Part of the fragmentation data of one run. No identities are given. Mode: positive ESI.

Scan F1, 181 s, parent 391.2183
> 149.0230 31;
> 167.0359 38;
> 232.0999 25;
> 234.1238 28;
> 273.1422 37;
> 289.1700 31;
> 291.1514 24;
> 293.1450 26;
> 299.1562 38;
> 306.1051 27;
> 309.2437 27;
> 315.1707 25;
> 327.1537 31;
> 335.0853 24;
> 341.1705 61;
> 357.1719 79;
> 357.2039 77;
> 358.1993 36;
> 359.1798 90;
> 360.1838 60;
> 361.1982 40;
> 389.1893 100

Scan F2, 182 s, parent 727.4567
> 281.1154 4;
> 287.1610 5;
> 344.1560 4;
> 348.2927 4;
> 355.8965 4;
> 357.1920 7;
> 361.1992 3;
> 361.2352 10;
> 364.2051 4;
> 373.1975 11;
> 375.0146 3;
> 375.0672 3;
> 375.2129 100;
> 376.2162 23;
> 377.2197 7;
> 391.2055 8;
> 393.2303 4;
> 488.3190 3;
> 506.2541 3;
> 579.1292 3;
> 595.7183 3;
> 727.4584 4

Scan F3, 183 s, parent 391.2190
> 149.0188 38;
> 191.0690 19;
> 215.1787 19;
> 231.1296 25;
> 257.1483 31;
> 271.2032 18;
> 311.0876 19;
> 313.1812 23;
> 315.1572 21;
> 329.1658 21;
> 331.1657 19;
> 341.1718 28;
> 357.1677 38;
> 357.2047 39;
> 358.1658 19;
> 359.1780 100;
> 359.2144 34;
> 361.1985 49;
> 373.1860 46;
> 375.2096 20;
> 376.2259 19;
> 389.1900 56

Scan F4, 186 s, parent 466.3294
> 158.0803 7;
> 159.1151 6;
> 171.1190 4;
> 173.1301 5;
> 183.1133 5;
> 187.1489 5;
> 209.1330 11;
> 213.1609 5;
> 225.1619 6;
> 227.1390 7;
> 293.2227 5;
> 319.2425 7;
> 337.2507 25;
> 338.2545 5;
> 412.2842 100;
> 413.2878 33;
> 414.2925 9;
> 430.2952 67;
> 431.2982 17;
> 432.2984 5;
> 448.3042 21;
> 449.3101 5

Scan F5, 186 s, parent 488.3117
> 140.0663 25;
> 142.9704 24;
> 203.0883 28;
> 249.1496 25;
> 313.1451 25;
> 339.0213 25;
> 343.1935 24;
> 375.2080 26;
> 377.2179 24;
> 383.1064 25;
> 410.9304 27;
> 412.3033 26;
> 413.2645 100;
> 413.3062 26;
> 414.2657 31;
> 430.2846 30;
> 431.2957 26;
> 455.2485 26;
> 470.2888 26;
> 472.2627 26;
> 476.7731 25;
> 484.2512 28

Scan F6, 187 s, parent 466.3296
> 119.0800 5;
> 157.0990 5;
> 158.0818 7;
> 159.1129 7;
> 175.1449 5;
> 199.1477 5;
> 209.1288 7;
> 213.1611 13;
> 227.1777 5;
> 293.2259 7;
> 295.2338 7;
> 319.2430 9;
> 331.2276 5;
> 337.2505 35;
> 338.2525 7;
> 389.1723 5;
> 412.2845 100;
> 412.3720 6;
> 413.2866 26;
> 430.2929 80;
> 431.2953 22;
> 448.3016 19

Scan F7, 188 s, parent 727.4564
> 175.0711 5;
> 204.1306 5;
> 232.1002 5;
> 271.1248 5;
> 281.1696 5;
> 286.1572 5;
> 288.1809 6;
> 341.1663 11;
> 343.1857 8;
> 357.1989 17;
> 358.2039 8;
> 359.2208 13;
> 373.1965 22;
> 374.2006 9;
> 375.2130 100;
> 375.3814 6;
> 376.2162 35;
> 376.9026 5;
> 391.2112 29;
> 391.2483 5;
> 393.2204 7;
> 585.0849 6

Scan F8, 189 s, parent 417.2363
> 149.1471 32;
> 189.0578 33;
> 190.0910 35;
> 298.9052 30;
> 312.1735 30;
> 320.7596 37;
> 325.1768 100;
> 330.1851 47;
> 331.1985 33;
> 339.1876 89;
> 341.1995 52;
> 357.1995 69;
> 374.1675 35;
> 375.2213 53;
> 376.2126 33;
> 377.1998 34;
> 383.1490 31;
> 385.1988 65;
> 387.2350 31;
> 400.2185 46;
> 414.2655 31;
> 415.2284 38

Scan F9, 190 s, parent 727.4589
> 118.8608 4;
> 173.0597 4;
> 176.0733 4;
> 231.1369 4;
> 262.0872 4;
> 338.2520 4;
> 341.1726 18;
> 342.1691 5;
> 345.1911 4;
> 357.2012 15;
> 358.2020 7;
> 359.2201 5;
> 373.1971 21;
> 374.1997 8;
> 375.1727 4;
> 375.2140 100;
> 376.2152 25;
> 377.2232 15;
> 378.2358 5;
> 389.1920 5;
> 392.2138 4;
> 725.4186 4

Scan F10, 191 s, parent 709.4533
> 153.9742 8;
> 197.1028 7;
> 218.1126 8;
> 222.9261 7;
> 230.0911 7;
> 288.1607 7;
> 288.9214 7;
> 341.1734 11;
> 344.1897 7;
> 355.1922 15;
> 357.2014 27;
> 358.2015 10;
> 359.2208 22;
> 373.1988 35;
> 374.2011 20;
> 375.2142 100;
> 376.2169 22;
> 377.2166 13;
> 399.2372 13;
> 417.2322 8;
> 480.1034 7;
> 483.0254 7

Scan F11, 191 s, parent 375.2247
> 227.1387 12;
> 229.0806 10;
> 263.1593 9;
> 273.1451 9;
> 286.1552 9;
> 287.1625 28;
> 288.1697 15;
> 304.1583 7;
> 307.0776 7;
> 315.1562 10;
> 317.2067 8;
> 327.1873 9;
> 341.1699 67;
> 342.1745 15;
> 343.1837 15;
> 347.2091 9;
> 355.1873 8;
> 357.1989 41;
> 358.2071 16;
> 359.2144 32;
> 360.2198 27;
> 373.1981 100

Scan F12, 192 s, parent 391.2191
> 143.0841 28;
> 149.0199 28;
> 150.0965 18;
> 156.0904 18;
> 157.1052 17;
> 158.1061 18;
> 222.1183 19;
> 245.1114 27;
> 250.1178 18;
> 259.1225 27;
> 285.1439 24;
> 289.1918 23;
> 290.1844 19;
> 302.1469 28;
> 312.7081 20;
> 316.1810 17;
> 331.1838 20;
> 357.1642 47;
> 358.1654 21;
> 359.1835 100;
> 362.2668 17;
> 389.1882 31

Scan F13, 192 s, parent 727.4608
> 188.1202 3;
> 341.1725 7;
> 342.1773 3;
> 355.1868 5;
> 357.2000 7;
> 360.2188 3;
> 373.1950 22;
> 374.2004 10;
> 375.2141 100;
> 376.2153 23;
> 377.2256 8;
> 378.2275 5

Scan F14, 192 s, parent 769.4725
> 285.1344 9;
> 325.1015 9;
> 325.1747 10;
> 329.1730 9;
> 339.1953 12;
> 357.2006 9;
> 359.2201 14;
> 359.2953 9;
> 373.1986 35;
> 374.2001 22;
> 375.1666 9;
> 375.2133 100;
> 376.2083 17;
> 377.2211 14;
> 385.2027 14;
> 388.2577 9;
> 401.2261 9;
> 417.2232 59;
> 418.2266 21;
> 419.2185 9;
> 431.0576 9;
> 462.8170 8

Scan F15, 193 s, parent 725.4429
> 145.0600 3;
> 232.1087 4;
> 288.1634 4;
> 300.1377 4;
> 301.1316 4;
> 341.1698 7;
> 342.1683 4;
> 355.1818 4;
> 357.1684 5;
> 357.2025 13;
> 359.1858 3;
> 359.2132 6;
> 371.1938 3;
> 373.1951 26;
> 374.2027 6;
> 375.2126 100;
> 376.2148 29;
> 377.2234 16;
> 378.2342 3;
> 390.1903 4;
> 391.2062 5;
> 421.1760 3

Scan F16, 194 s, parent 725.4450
> 197.1277 4;
> 202.0965 5;
> 263.9753 4;
> 267.1344 4;
> 291.1548 4;
> 331.1909 4;
> 341.1696 15;
> 342.2828 4;
> 356.1838 4;
> 357.2042 9;
> 358.2173 7;
> 371.6842 4;
> 373.1976 20;
> 374.2022 8;
> 375.2133 100;
> 376.2149 15;
> 377.2270 17;
> 377.9690 4;
> 389.1935 4;
> 391.2092 5;
> 392.2118 4;
> 579.0621 4

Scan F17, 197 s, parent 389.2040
> 148.0479 21;
> 157.0966 21;
> 179.0408 23;
> 229.0831 37;
> 229.1107 21;
> 243.1351 29;
> 257.1136 30;
> 270.1603 47;
> 271.1283 44;
> 285.1447 40;
> 286.1508 39;
> 301.1465 30;
> 303.1546 22;
> 333.1629 36;
> 343.1795 27;
> 353.1721 22;
> 356.1825 21;
> 357.1650 100;
> 358.1687 42;
> 359.1776 97;
> 371.1757 28;
> 373.1960 36

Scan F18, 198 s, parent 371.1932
> 96.9934 13;
> 121.0602 13;
> 169.0999 12;
> 187.0625 12;
> 188.0820 13;
> 196.0979 12;
> 212.1443 12;
> 269.1519 12;
> 276.9331 12;
> 281.1422 13;
> 285.1511 14;
> 286.1502 13;
> 292.8180 12;
> 299.2043 15;
> 306.9102 12;
> 320.2177 12;
> 325.1660 12;
> 333.2116 12;
> 341.1706 100;
> 355.1885 17;
> 357.2105 13;
> 369.2895 17

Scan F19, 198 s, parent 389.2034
> 229.0844 14;
> 230.0863 9;
> 242.1215 10;
> 245.1154 9;
> 246.0832 10;
> 257.1149 31;
> 261.1439 7;
> 270.1593 10;
> 271.1299 19;
> 285.1403 16;
> 286.1457 9;
> 287.1596 13;
> 288.1212 8;
> 297.1472 8;
> 302.1577 13;
> 303.1552 19;
> 341.1680 10;
> 357.1652 100;
> 357.2041 11;
> 358.1719 20;
> 371.1795 14;
> 387.3524 9

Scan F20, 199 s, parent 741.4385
> 235.0599 8;
> 257.1165 11;
> 297.9561 11;
> 303.1548 9;
> 317.2083 8;
> 341.1694 10;
> 342.1738 13;
> 355.1821 11;
> 357.1627 25;
> 358.1709 11;
> 373.1976 32;
> 374.2140 10;
> 375.2141 54;
> 376.2117 13;
> 389.1918 100;
> 390.1967 21;
> 391.2015 39;
> 413.1845 8;
> 417.2158 8;
> 548.2932 9;
> 647.4086 9;
> 678.7574 8

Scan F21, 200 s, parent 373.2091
> 173.0963 6;
> 191.0613 5;
> 201.0893 5;
> 226.0872 5;
> 230.0883 10;
> 231.0962 9;
> 244.1357 5;
> 258.1581 13;
> 261.1118 6;
> 271.1233 7;
> 286.1522 19;
> 295.1559 6;
> 325.1769 8;
> 339.1513 6;
> 341.1726 100;
> 342.1761 27;
> 343.1858 10;
> 344.1909 6;
> 355.1851 23;
> 356.1903 12;
> 357.2030 14;
> 371.1834 7

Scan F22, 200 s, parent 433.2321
> 184.9562 15;
> 213.0923 21;
> 233.7405 14;
> 273.1064 15;
> 281.1490 17;
> 309.1475 16;
> 323.1533 17;
> 327.1505 16;
> 339.1848 14;
> 340.1926 16;
> 341.1700 37;
> 342.1758 26;
> 357.1970 18;
> 358.1609 14;
> 373.1941 21;
> 383.1810 16;
> 399.2145 24;
> 400.2171 14;
> 401.1935 100;
> 402.1910 19;
> 415.1997 17;
> 431.2008 15

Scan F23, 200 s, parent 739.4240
> 179.0836 5;
> 216.1113 5;
> 228.1058 5;
> 257.1144 7;
> 270.1600 9;
> 281.1158 5;
> 302.1486 6;
> 331.1563 5;
> 341.1714 9;
> 355.1803 5;
> 357.1657 22;
> 357.2126 5;
> 358.1731 6;
> 373.1481 5;
> 373.1983 22;
> 374.2050 7;
> 375.2107 20;
> 389.1904 100;
> 390.1951 28;
> 391.2043 24;
> 441.1789 5;
> 539.1644 5

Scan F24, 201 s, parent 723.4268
> 140.1476 4;
> 147.0423 5;
> 173.0533 5;
> 288.2046 5;
> 297.1597 5;
> 313.1837 5;
> 315.1618 4;
> 341.1712 25;
> 342.1749 12;
> 343.1756 5;
> 355.1827 12;
> 356.1937 6;
> 357.1657 14;
> 357.2001 15;
> 371.1810 8;
> 373.1977 100;
> 374.2036 21;
> 375.2125 47;
> 376.2103 8;
> 389.1633 7;
> 389.1957 8;
> 391.2079 9

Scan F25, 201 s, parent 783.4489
> 302.1659 10;
> 315.1593 10;
> 341.1676 18;
> 357.1733 20;
> 371.1706 12;
> 373.2006 33;
> 374.1925 14;
> 375.2163 25;
> 383.1929 9;
> 385.1993 19;
> 389.1929 16;
> 391.2101 35;
> 401.1905 23;
> 415.2038 21;
> 417.2272 64;
> 418.2353 12;
> 421.2177 11;
> 430.8968 9;
> 431.1984 12;
> 433.2173 100;
> 434.2223 26;
> 435.2209 12

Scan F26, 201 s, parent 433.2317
> 147.0801 13;
> 213.0846 18;
> 241.1168 21;
> 281.1508 24;
> 285.1376 15;
> 295.1674 14;
> 309.1438 13;
> 315.1588 13;
> 325.1768 17;
> 337.1725 14;
> 339.1868 15;
> 341.1712 32;
> 342.1771 16;
> 343.1782 17;
> 357.1684 17;
> 357.2004 12;
> 369.1700 13;
> 373.1974 59;
> 374.1955 15;
> 383.1755 31;
> 401.1928 100;
> 402.1964 41

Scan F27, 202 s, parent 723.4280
> 171.1273 8;
> 174.1793 8;
> 187.0687 7;
> 279.1234 10;
> 285.1476 8;
> 303.1678 8;
> 318.0735 7;
> 334.1968 7;
> 341.1710 51;
> 355.1807 12;
> 357.1642 11;
> 357.2068 11;
> 358.2019 10;
> 359.2171 16;
> 371.1840 12;
> 373.1969 100;
> 374.2001 22;
> 375.1649 7;
> 375.2112 70;
> 376.2134 18;
> 377.2227 8;
> 389.1902 25

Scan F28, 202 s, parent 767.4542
> 196.1229 9;
> 261.0953 9;
> 273.1107 9;
> 331.1511 9;
> 341.1704 22;
> 341.2075 12;
> 357.1964 15;
> 359.1833 9;
> 359.2162 10;
> 371.1855 10;
> 373.1996 21;
> 375.2118 41;
> 376.2193 14;
> 385.1956 26;
> 389.1940 13;
> 392.2207 9;
> 400.1997 9;
> 415.2106 27;
> 417.2215 100;
> 418.2282 19;
> 419.2281 20;
> 433.2253 23

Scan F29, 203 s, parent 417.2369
> 192.1143 8;
> 199.1448 9;
> 213.0952 7;
> 231.0972 8;
> 257.1499 10;
> 287.1567 9;
> 297.1832 7;
> 301.1753 7;
> 325.1740 14;
> 330.1777 9;
> 339.1952 11;
> 340.2013 9;
> 341.2059 14;
> 357.2013 33;
> 358.2017 13;
> 360.6532 7;
> 385.1970 100;
> 386.2022 24;
> 386.2441 9;
> 399.2168 9;
> 400.2161 10;
> 415.2066 8

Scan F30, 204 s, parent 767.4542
> 260.0639 9;
> 339.1836 12;
> 357.1963 16;
> 359.2190 41;
> 360.1784 10;
> 360.2262 21;
> 361.2222 11;
> 362.1870 10;
> 364.1822 9;
> 373.1985 31;
> 375.2109 28;
> 385.1959 45;
> 386.1989 16;
> 389.1941 17;
> 399.2133 17;
> 401.1942 17;
> 415.2031 19;
> 416.2098 9;
> 417.2230 100;
> 418.2275 32;
> 419.2402 19;
> 433.2178 18

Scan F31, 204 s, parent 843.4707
> 175.0683 6;
> 200.1150 5;
> 213.0923 5;
> 267.0921 6;
> 282.1409 6;
> 323.1544 14;
> 328.1625 6;
> 329.1720 9;
> 340.1952 8;
> 341.1680 12;
> 373.1966 7;
> 383.1822 8;
> 395.2025 6;
> 399.2126 9;
> 401.1926 24;
> 402.1996 6;
> 433.2170 100;
> 434.2216 20;
> 435.2275 10;
> 449.1952 8;
> 573.2527 6;
> 841.4228 14

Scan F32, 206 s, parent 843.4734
> 323.1578 4;
> 325.1771 7;
> 339.1919 4;
> 341.1704 11;
> 342.1691 4;
> 355.1836 3;
> 357.2002 7;
> 373.2001 4;
> 399.1841 4;
> 401.1906 28;
> 402.1921 5;
> 403.1958 3;
> 431.1993 7;
> 433.2182 100;
> 434.2212 34;
> 435.2229 9;
> 841.4374 3

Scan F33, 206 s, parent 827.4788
> 138.0323 15;
> 253.1263 11;
> 330.0037 10;
> 339.1880 17;
> 343.2185 11;
> 357.1936 10;
> 373.1978 16;
> 385.1978 14;
> 390.8223 11;
> 399.2179 16;
> 401.1930 24;
> 415.2085 24;
> 417.2238 43;
> 418.2145 15;
> 419.1916 13;
> 419.2385 23;
> 420.2356 23;
> 433.2188 100;
> 434.2187 28;
> 435.2325 17;
> 449.2201 14;
> 565.4919 10

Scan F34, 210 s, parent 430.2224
> 143.0829 21;
> 155.0850 23;
> 161.1312 24;
> 169.0974 23;
> 177.0491 21;
> 229.0842 38;
> 240.1444 23;
> 241.1161 42;
> 269.1511 26;
> 271.1541 22;
> 285.1395 24;
> 315.1638 26;
> 325.1755 42;
> 329.1700 59;
> 339.1884 40;
> 341.1700 31;
> 357.2030 27;
> 370.2124 25;
> 373.1984 100;
> 374.1955 38;
> 399.2095 25;
> 401.1928 66

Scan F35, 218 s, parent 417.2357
> 149.0231 23;
> 201.0961 24;
> 246.1424 27;
> 275.1177 27;
> 297.1800 26;
> 303.1525 31;
> 325.1780 39;
> 327.1945 34;
> 339.1880 28;
> 341.1571 26;
> 341.1993 42;
> 345.1695 24;
> 355.1853 26;
> 375.2179 39;
> 383.1844 53;
> 384.1804 36;
> 385.1978 79;
> 387.2149 26;
> 393.0570 27;
> 397.2310 26;
> 399.2077 24;
> 415.2036 100

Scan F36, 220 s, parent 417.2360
> 121.1018 14;
> 143.0821 13;
> 148.0867 12;
> 150.0234 14;
> 204.1332 13;
> 247.1270 13;
> 301.1438 15;
> 313.1357 14;
> 330.1754 19;
> 341.2094 12;
> 357.2029 12;
> 358.2134 12;
> 371.9722 12;
> 372.0681 12;
> 375.2152 16;
> 377.7254 12;
> 383.1877 24;
> 385.1974 93;
> 386.1995 49;
> 387.2115 32;
> 399.2165 21;
> 415.2058 100

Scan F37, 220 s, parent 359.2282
> 158.9481 24;
> 175.1052 20;
> 199.1151 20;
> 209.1314 19;
> 221.0635 22;
> 230.1875 18;
> 242.1183 18;
> 245.0704 18;
> 267.1215 26;
> 281.0755 17;
> 289.9234 27;
> 297.1732 21;
> 301.2184 18;
> 307.1404 22;
> 313.2046 36;
> 319.1075 18;
> 327.1906 29;
> 329.2103 32;
> 341.2039 30;
> 342.1651 19;
> 356.9337 20;
> 357.1982 100

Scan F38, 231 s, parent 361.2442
> 133.0622 7;
> 185.0860 8;
> 207.1358 6;
> 226.1320 7;
> 230.1695 6;
> 233.1200 6;
> 245.1452 10;
> 257.1558 6;
> 270.8886 6;
> 272.1631 6;
> 275.1937 6;
> 277.9379 6;
> 282.1644 5;
> 284.2982 6;
> 287.7248 6;
> 317.2153 6;
> 327.1926 7;
> 328.2078 6;
> 329.2081 100;
> 330.2125 12;
> 343.2203 8;
> 359.2186 62

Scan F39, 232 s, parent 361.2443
> 218.1216 6;
> 226.9548 6;
> 245.1522 7;
> 250.1062 8;
> 259.1597 11;
> 259.2751 7;
> 271.1671 7;
> 272.1661 10;
> 289.1770 7;
> 300.1967 6;
> 325.2213 9;
> 326.1772 6;
> 327.1877 10;
> 327.2180 8;
> 329.2069 100;
> 330.2097 19;
> 331.2042 8;
> 342.2071 6;
> 343.2219 24;
> 346.8419 7;
> 358.2017 12;
> 359.2188 35

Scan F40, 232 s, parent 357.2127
> 135.1157 16;
> 156.1003 13;
> 165.1273 15;
> 172.1077 16;
> 212.0747 15;
> 220.9244 16;
> 227.1086 14;
> 241.1158 16;
> 249.9132 18;
> 263.1255 15;
> 270.1566 20;
> 272.1808 14;
> 286.1535 19;
> 311.1929 21;
> 312.8734 17;
> 325.1743 100;
> 326.1748 46;
> 327.2330 15;
> 339.1900 25;
> 341.2065 14;
> 355.1892 53;
> 355.2789 25

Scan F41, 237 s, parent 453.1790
> 135.0833 97;
> 145.0673 69;
> 163.8203 66;
> 221.1137 70;
> 267.1799 90;
> 269.1550 68;
> 269.8870 71;
> 285.1678 68;
> 312.6868 68;
> 313.2150 71;
> 329.1873 61;
> 331.2090 58;
> 342.1981 62;
> 343.2181 100;
> 343.6982 66;
> 359.1484 64;
> 365.1286 64;
> 379.9993 61;
> 388.8867 65;
> 391.9212 75;
> 394.6843 73;
> 417.2342 83

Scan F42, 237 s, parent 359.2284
> 107.0688 26;
> 145.0601 26;
> 159.0685 26;
> 180.0596 26;
> 189.0850 54;
> 189.1288 29;
> 194.1239 27;
> 195.1263 27;
> 202.1360 31;
> 225.1422 28;
> 239.1497 27;
> 270.1571 63;
> 271.1684 32;
> 272.1717 56;
> 284.2074 27;
> 285.1443 27;
> 299.1920 35;
> 303.1882 34;
> 325.1751 64;
> 329.2100 36;
> 343.2177 39;
> 357.2031 100

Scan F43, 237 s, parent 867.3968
> 199.1476 4;
> 323.0125 4;
> 343.2237 6;
> 344.2224 3;
> 359.2030 4;
> 387.7909 3;
> 398.1160 4;
> 432.1779 3;
> 437.1838 5;
> 447.2399 4;
> 453.1657 100;
> 454.1690 31;
> 455.1635 18;
> 455.4727 4;
> 456.1653 7;
> 461.2424 4;
> 568.8388 3;
> 628.8256 4;
> 695.0160 3;
> 720.6177 3;
> 740.3326 4;
> 770.7211 4

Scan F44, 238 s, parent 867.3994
> 215.1142 5;
> 437.1907 8;
> 452.7198 3;
> 453.1647 100;
> 454.1696 25;
> 455.1697 20;
> 456.1695 8;
> 607.9196 4;
> 671.2375 3;
> 744.2039 3

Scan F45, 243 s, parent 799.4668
> 189.1317 4;
> 203.0173 5;
> 215.0504 4;
> 376.9874 6;
> 382.1211 4;
> 388.2422 4;
> 420.7888 5;
> 432.3108 5;
> 435.2041 4;
> 437.1923 100;
> 438.1935 20;
> 439.1952 11;
> 453.1711 4;
> 466.7649 4;
> 488.1655 4;
> 534.2397 5;
> 539.1180 5;
> 584.9254 5;
> 628.8013 4;
> 673.2358 4;
> 684.6608 5;
> 695.3578 4

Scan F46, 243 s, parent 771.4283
> 302.0343 3;
> 313.0814 3;
> 404.4118 4;
> 424.1618 4;
> 425.4848 4;
> 429.3899 4;
> 437.1929 100;
> 437.8823 3;
> 438.1958 27;
> 439.2016 5;
> 448.1879 4;
> 453.1629 14;
> 454.1541 7;
> 455.4690 4;
> 455.8768 4;
> 545.3703 4;
> 559.6014 4;
> 613.1927 3;
> 676.4001 4;
> 769.4630 3

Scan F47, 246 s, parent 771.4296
> 195.1125 4;
> 226.9527 4;
> 292.1508 3;
> 339.1858 4;
> 355.1873 5;
> 359.2161 4;
> 359.2501 4;
> 361.1875 4;
> 362.2327 4;
> 437.1922 100;
> 438.1918 19;
> 439.1992 4;
> 440.4180 4;
> 453.1660 24;
> 454.1777 5;
> 455.1783 5;
> 456.1699 4;
> 512.3406 4;
> 554.5370 4;
> 582.7465 4;
> 644.0146 4;
> 676.2289 4

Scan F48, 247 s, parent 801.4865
> 329.2344 5;
> 355.1799 5;
> 388.2616 5;
> 391.2519 6;
> 431.1444 5;
> 437.0786 8;
> 437.1930 100;
> 437.2743 5;
> 438.1973 17;
> 439.2010 17;
> 446.2222 5;
> 453.1758 5;
> 460.8045 5;
> 473.8306 5;
> 492.8733 5;
> 495.9801 5;
> 542.2372 6;
> 547.6920 5;
> 625.1232 5;
> 690.3124 5;
> 709.4045 6;
> 725.7780 5

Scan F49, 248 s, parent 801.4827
> 308.0413 9;
> 341.2126 8;
> 385.2402 12;
> 391.1854 9;
> 430.2320 8;
> 436.2098 13;
> 437.1926 100;
> 437.2694 10;
> 437.9200 10;
> 438.1912 32;
> 439.1907 9;
> 461.2517 9;
> 489.8075 10;
> 492.1317 8;
> 581.1050 9;
> 588.2519 11;
> 604.0356 9;
> 705.9530 9;
> 711.7609 12;
> 714.3652 9;
> 737.0232 11;
> 747.3091 8

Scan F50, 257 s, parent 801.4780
> 243.0084 3;
> 339.1865 4;
> 358.2029 4;
> 358.8322 3;
> 359.2169 4;
> 384.1866 3;
> 417.2002 4;
> 437.1914 100;
> 438.1972 19;
> 439.1975 11;
> 454.8540 4;
> 478.2566 3;
> 512.8058 3;
> 562.7189 4;
> 615.3347 3;
> 679.7960 4;
> 697.2706 3;
> 733.5806 3

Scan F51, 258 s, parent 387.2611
> 151.0344 18;
> 180.0598 18;
> 203.0683 20;
> 224.0984 20;
> 232.9226 14;
> 236.1291 15;
> 256.9059 18;
> 261.0345 20;
> 266.9297 15;
> 286.3322 15;
> 307.9573 19;
> 325.2146 100;
> 326.2169 24;
> 327.2234 57;
> 328.8807 17;
> 331.1913 18;
> 342.2389 19;
> 371.2587 15;
> 372.1490 15;
> 373.3287 21;
> 384.7089 17;
> 385.2316 50

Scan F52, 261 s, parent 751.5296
> 143.0917 6;
> 201.0822 7;
> 269.2174 6;
> 325.2072 6;
> 326.1397 7;
> 327.2282 19;
> 328.2299 11;
> 355.1876 6;
> 358.2061 10;
> 385.2294 16;
> 386.2431 9;
> 387.2480 100;
> 387.8658 6;
> 388.1742 6;
> 388.2534 33;
> 389.2534 7;
> 393.2981 6;
> 415.2081 6;
> 437.1930 24;
> 453.1951 6;
> 607.3173 6;
> 666.8166 6

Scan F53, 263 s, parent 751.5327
> 107.9626 3;
> 188.1477 3;
> 327.2286 13;
> 339.1934 4;
> 341.2137 4;
> 345.2408 4;
> 357.1955 4;
> 373.1942 3;
> 385.2346 13;
> 386.2409 5;
> 387.2493 100;
> 388.1835 3;
> 388.2526 27;
> 389.2559 8;
> 405.2810 3;
> 408.8268 3;
> 431.8683 3;
> 433.2136 3;
> 437.1961 41;
> 438.2003 9;
> 551.0373 4;
> 646.7861 4

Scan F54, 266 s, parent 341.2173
> 109.0968 40;
> 171.0233 51;
> 209.1229 51;
> 227.1432 48;
> 229.1229 53;
> 230.9311 49;
> 261.9357 39;
> 262.0420 40;
> 274.1218 47;
> 286.2211 51;
> 295.0567 65;
> 296.8749 68;
> 298.8725 44;
> 305.0199 69;
> 307.1964 51;
> 318.1236 40;
> 323.2669 51;
> 339.1885 100;
> 339.2483 38

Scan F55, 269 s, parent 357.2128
> 135.0553 17;
> 157.0979 19;
> 171.0775 17;
> 185.0844 32;
> 213.0900 19;
> 240.9856 16;
> 243.1285 22;
> 256.1306 16;
> 268.1433 17;
> 270.1586 26;
> 271.1591 26;
> 277.1347 17;
> 285.1439 18;
> 285.1876 17;
> 288.9203 18;
> 294.0482 20;
> 305.9027 17;
> 325.1765 100;
> 327.1921 24;
> 339.1889 35;
> 342.2123 28;
> 355.2716 26

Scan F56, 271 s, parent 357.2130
> 143.0843 12;
> 146.0517 18;
> 185.0905 23;
> 197.0968 14;
> 214.0879 13;
> 214.1304 13;
> 243.1256 14;
> 257.1529 12;
> 257.9721 14;
> 263.1604 15;
> 269.1521 20;
> 270.1532 32;
> 272.9231 13;
> 289.9570 12;
> 305.9378 12;
> 323.1542 13;
> 325.1735 100;
> 326.1808 21;
> 339.1958 19;
> 341.2072 18;
> 342.2163 16;
> 355.2813 20

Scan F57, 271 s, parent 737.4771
> 215.1113 13;
> 242.1678 9;
> 270.1615 14;
> 278.1597 10;
> 312.2011 9;
> 325.1766 26;
> 326.2074 9;
> 327.2147 9;
> 340.2162 9;
> 341.2101 17;
> 357.2024 100;
> 358.2066 23;
> 359.2156 23;
> 359.2610 9;
> 360.2215 13;
> 361.7514 10;
> 371.2181 9;
> 386.3653 9;
> 401.2309 27;
> 603.3155 10;
> 689.1982 11;
> 735.4177 10

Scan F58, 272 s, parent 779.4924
> 159.0711 7;
> 226.1319 7;
> 283.1716 7;
> 308.1633 6;
> 309.1837 10;
> 310.1820 6;
> 316.1952 6;
> 340.2130 6;
> 369.2044 13;
> 370.2100 8;
> 371.2213 21;
> 401.2295 100;
> 402.2311 24;
> 402.9080 6;
> 403.2405 10;
> 404.2436 11;
> 410.8613 6;
> 414.8893 6;
> 417.2160 6;
> 419.2752 7;
> 726.6897 6;
> 738.0332 6

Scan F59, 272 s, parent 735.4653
> 164.1186 6;
> 185.0925 10;
> 215.1378 6;
> 216.1140 6;
> 242.1307 7;
> 263.1578 6;
> 286.1536 6;
> 302.1449 6;
> 309.1792 14;
> 325.1759 25;
> 339.1851 7;
> 357.2020 100;
> 358.2067 22;
> 359.2157 11;
> 373.3170 6;
> 377.2034 7;
> 387.2485 7;
> 403.2486 9;
> 417.2127 7;
> 438.2195 7;
> 599.4261 6;
> 731.4835 8

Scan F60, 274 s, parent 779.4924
> 225.1224 9;
> 270.1784 6;
> 284.1708 6;
> 309.1808 16;
> 323.2097 10;
> 326.1813 12;
> 327.1951 8;
> 341.2082 32;
> 369.2033 31;
> 371.2168 13;
> 387.2526 8;
> 390.2134 6;
> 401.1862 11;
> 401.2300 100;
> 402.2306 36;
> 403.2452 38;
> 404.2436 9;
> 405.2568 6;
> 420.2460 6;
> 560.0960 8;
> 714.7213 6;
> 777.4896 6

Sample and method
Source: Cyanobacteria
MS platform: maXis
Preparation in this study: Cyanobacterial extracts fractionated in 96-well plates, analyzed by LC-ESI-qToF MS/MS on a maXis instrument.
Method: LC-ESI-qToF MS/MS, maXis
Study: Cyanobacteria
